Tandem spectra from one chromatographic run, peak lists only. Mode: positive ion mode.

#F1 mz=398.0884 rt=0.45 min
398.0889 : 1000
333.0243 : 35
313.3188 : 46
313.2896 : 54
313.0363 : 56
309.0397 : 37
301.0350 : 154
298.8595 : 26
283.0248 : 60
265.0143 : 28
241.0150 : 36
228.0201 : 28
224.9955 : 42
210.0110 : 27
199.0164 : 155
185.0006 : 43
182.0139 : 43
157.9897 : 63
141.9943 : 32
131.9745 : 25
112.0763 : 28
96.9233 : 21

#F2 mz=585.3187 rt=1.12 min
585.3195 : 1000
567.3082 : 30
467.2067 : 101
439.2120 : 65
425.1978 : 55
395.1868 : 23
385.2032 : 113
368.1757 : 88
313.3676 : 70
313.3298 : 43
92.0746 : 20
88.9791 : 19

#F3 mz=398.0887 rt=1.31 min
398.0888 : 1000
372.2608 : 34
342.8377 : 32
333.0244 : 49
313.3701 : 53
313.3585 : 78
313.0352 : 45
301.0361 : 117
266.0585 : 39
241.0150 : 39
235.0034 : 32
224.9940 : 36
201.0322 : 35
199.0167 : 103
184.9997 : 38
112.9564 : 28

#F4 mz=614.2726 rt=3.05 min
614.2732 : 1000
552.1907 : 38
521.7894 : 39
414.1561 : 116
315.0680 : 36
313.1846 : 83
313.1526 : 122
313.1073 : 73

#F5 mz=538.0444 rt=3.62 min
350.9769 : 1000
322.9820 : 252
304.9890 : 300

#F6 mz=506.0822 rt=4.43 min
506.0822 : 628
435.0450 : 78
337.0257 : 307
319.0152 : 1000
303.0380 : 55
291.0383 : 112
283.9991 : 231
265.9886 : 246

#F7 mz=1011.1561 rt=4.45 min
506.0823 : 1000
435.0447 : 66
337.0258 : 226
319.0153 : 684
291.0376 : 77
283.9996 : 87
265.9887 : 83

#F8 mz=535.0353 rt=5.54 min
535.0356 : 469
348.9766 : 448
347.9701 : 120
313.0027 : 44
312.9640 : 44
302.9889 : 1000
301.9807 : 317
293.9579 : 158
278.9887 : 42
276.9306 : 41
260.9780 : 45
259.9702 : 60
188.0742 : 850
183.9517 : 71
144.0842 : 87
142.0687 : 95

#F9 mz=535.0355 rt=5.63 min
535.0353 : 501
348.9770 : 492
347.9674 : 131
302.9887 : 1000
301.9810 : 353
293.9583 : 236
278.9884 : 52
188.0742 : 870
183.9515 : 56
144.0845 : 72
142.0687 : 97

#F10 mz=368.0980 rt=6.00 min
368.0986 : 1000
313.1985 : 8
313.1693 : 14
313.1393 : 15
249.0601 : 49
248.0573 : 34
215.0728 : 121
214.0685 : 90
213.0773 : 176
212.0743 : 109
203.0733 : 73
202.0681 : 37
201.0772 : 65
200.0741 : 68
193.0316 : 23
192.0284 : 12
191.0351 : 26
190.0322 : 14
184.0594 : 7
182.0634 : 9
149.9920 : 7
79.0002 : 7

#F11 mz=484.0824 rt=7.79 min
484.0827 : 610
379.0587 : 109
367.0580 : 212
312.8696 : 53
312.8380 : 71
312.7918 : 72
306.0497 : 62
280.0462 : 56
279.0622 : 371
233.0743 : 71
224.0207 : 75
222.0046 : 45
191.0391 : 41
190.0323 : 1000
178.0319 : 41

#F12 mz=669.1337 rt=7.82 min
669.1335 : 135
482.0658 : 533
464.0538 : 87
394.0673 : 49
379.0574 : 119
367.0582 : 119
312.8688 : 76
312.8378 : 123
312.7925 : 105
277.0474 : 50
275.0305 : 42
261.0703 : 47
259.0539 : 597
243.0589 : 108
231.0592 : 75
224.0201 : 788
190.0323 : 1000
178.0323 : 364
158.0083 : 49

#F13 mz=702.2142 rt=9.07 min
445.1185 : 81
429.0893 : 388
373.0810 : 80
371.1013 : 368
359.0292 : 637
355.0703 : 1000
344.9764 : 47
342.9986 : 56
341.0171 : 84
312.7589 : 54
312.7273 : 88
312.6805 : 58
303.0192 : 60
299.0621 : 601
297.0827 : 64
285.0102 : 546
281.0515 : 100
268.9787 : 142
227.0216 : 61
225.0430 : 277
223.0641 : 423
167.0562 : 171
149.0449 : 144
114.0740 : 42
91.0580 : 593

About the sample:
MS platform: Q Exactive
Preparation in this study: Samples incubated with metal mix (500 uM or 1 mM iron) and analysed by LC-MS/MS on a Q Exactive.
Dose: 500 uM
Treatment: metal mix with iron, 500 uM
Run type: standard
Data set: 10142020 Fe binding compounds
Accession: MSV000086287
